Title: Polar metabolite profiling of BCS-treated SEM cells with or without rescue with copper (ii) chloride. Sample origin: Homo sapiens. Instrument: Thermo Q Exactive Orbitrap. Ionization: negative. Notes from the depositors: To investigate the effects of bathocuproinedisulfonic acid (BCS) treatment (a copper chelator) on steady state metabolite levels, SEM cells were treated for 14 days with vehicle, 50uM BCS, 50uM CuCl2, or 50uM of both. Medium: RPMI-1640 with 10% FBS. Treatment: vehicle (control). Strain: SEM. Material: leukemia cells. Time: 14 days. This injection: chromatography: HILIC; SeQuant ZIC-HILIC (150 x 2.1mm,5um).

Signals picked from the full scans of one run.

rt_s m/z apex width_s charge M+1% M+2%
10 75.009 1.0e7 6 - - -
14 161.046 2.7e6 15 1 6 -
18 75.009 9.9e6 7 - - -
27 75.009 9.7e6 7 - - -
32 75.009 9.7e6 6 - - -
38 94.981 4.4e6 10 - - -
39 75.009 9.7e6 7 - - -
45 75.009 9.4e6 6 - - -
46 94.981 4.4e6 7 - - -
50 94.981 4.5e6 11 - - -
52 75.009 9.4e6 7 - - -
57 75.009 9.4e6 7 - - -
65 75.009 9.1e6 6 - - -
68 94.981 4.6e6 17 - - -
69 75.009 9.1e6 11 - - -
83 94.981 4.7e6 20 - - -
86 75.009 8.6e6 11 - - -
98 94.981 4.7e6 15 - - -
104 834.534 2.7e6 9 1 62 -
104 883.541 1.9e6 7 1 56 -
106 654.305 5.8e6 7 1 28 5
106 339.200 2.2e6 7 1 23 -
106 311.169 1.1e7 8 1 16 5
106 885.557 1.1e7 7 1 54 -
106 325.185 8.7e6 8 1 19 4
106 788.551 6.8e6 7 1 47 15
106 836.551 2.5e6 7 1 43 26
107 284.259 2.8e6 9 - - -
107 283.264 1.9e7 7 1 19 3
107 75.009 1.0e7 21 - - -
107 297.153 5.5e6 9 1 20 5
107 312.291 2.5e6 8 1 21 -
107 766.545 2.4e6 12 1 39 19
109 255.233 2.3e7 9 1 16 -
110 349.009 7.5e6 10 1 22 -
110 422.996 5.8e8 9 1 19 8
110 379.007 4.9e8 9 1 17 8
110 226.018 1.2e8 9 1 10 4
110 153.997 8.0e7 12 1 6 5
110 333.014 5.5e7 9 1 16 14
110 242.013 4.6e7 9 1 11 4
110 306.985 4.3e7 9 1 14 9
110 350.976 3.4e7 9 1 15 9
110 332.006 1.0e7 9 - - -
110 152.989 8.2e6 12 - - -
110 454.969 8.0e6 9 1 17 15
110 364.988 6.3e6 12 1 20 -
110 276.988 4.1e6 9 1 13 10
110 260.992 3.1e6 9 1 10 8
110 275.979 3.1e6 9 - - -
111 347.035 7.1e6 9 - - -
111 391.024 2.3e6 9 1 17 -
112 847.008 3.9e7 10 1 43 29
112 169.992 6.0e6 13 - - -
112 336.328 5.9e6 8 1 22 -
112 180.013 3.5e6 10 - - -
112 265.029 2.1e6 9 - - -
113 374.246 1.1e7 9 1 20 -
113 408.981 6.4e6 8 1 12 14
113 820.576 3.9e6 25 - - -
113 798.254 2.6e6 7 1 39 -
114 274.003 7.0e6 7 1 10 -
115 293.176 6.9e6 9 1 17 -
115 846.594 2.5e6 20 1 59 -
115 309.171 2.4e6 8 1 29 -
116 199.170 2.3e6 12 - - -
116 821.579 2.1e6 22 - - -
116 848.609 2.0e6 32 - - -
118 547.963 1.7e7 12 1 24 41
119 171.139 4.6e6 10 1 13 -
122 157.123 1.4e7 9 1 9 -
123 192.049 1.0e7 7 1 10 4
123 333.092 8.0e6 7 1 17 5
123 289.102 2.2e6 7 1 16 4
123 212.012 2.0e6 9 1 11 35
125 165.041 3.9e6 9 - - -
126 143.108 8.5e6 10 1 8 -
128 373.130 3.1e6 9 1 22 3
131 242.176 5.4e6 6 1 12 -
132 129.092 9.9e6 7 1 7 -
133 457.054 3.0e6 7 1 23 9
134 208.008 2.6e6 9 1 11 4
140 155.986 4.9e7 6 1 7 33
140 115.076 2.1e7 6 1 7 -
140 199.976 1.2e7 7 1 8 34
140 141.983 6.9e6 6 1 8 32
140 161.036 6.6e6 6 1 9 2
140 129.056 6.1e6 7 1 6 -
140 125.988 5.0e6 6 1 7 29
140 126.996 2.1e6 6 - - -
141 515.981 3.8e6 4 1 22 9
141 125.061 2.2e6 7 - - -
144 75.009 9.3e6 8 - - -
149 75.009 8.9e6 6 - - -
155 75.009 8.5e6 6 - - -
159 91.022 2.8e6 104 1 2 4
165 170.002 1.6e7 14 1 8 33
165 75.009 8.3e6 6 - - -
165 261.937 2.3e6 14 1 7 -
165 126.012 2.1e6 14 1 7 36
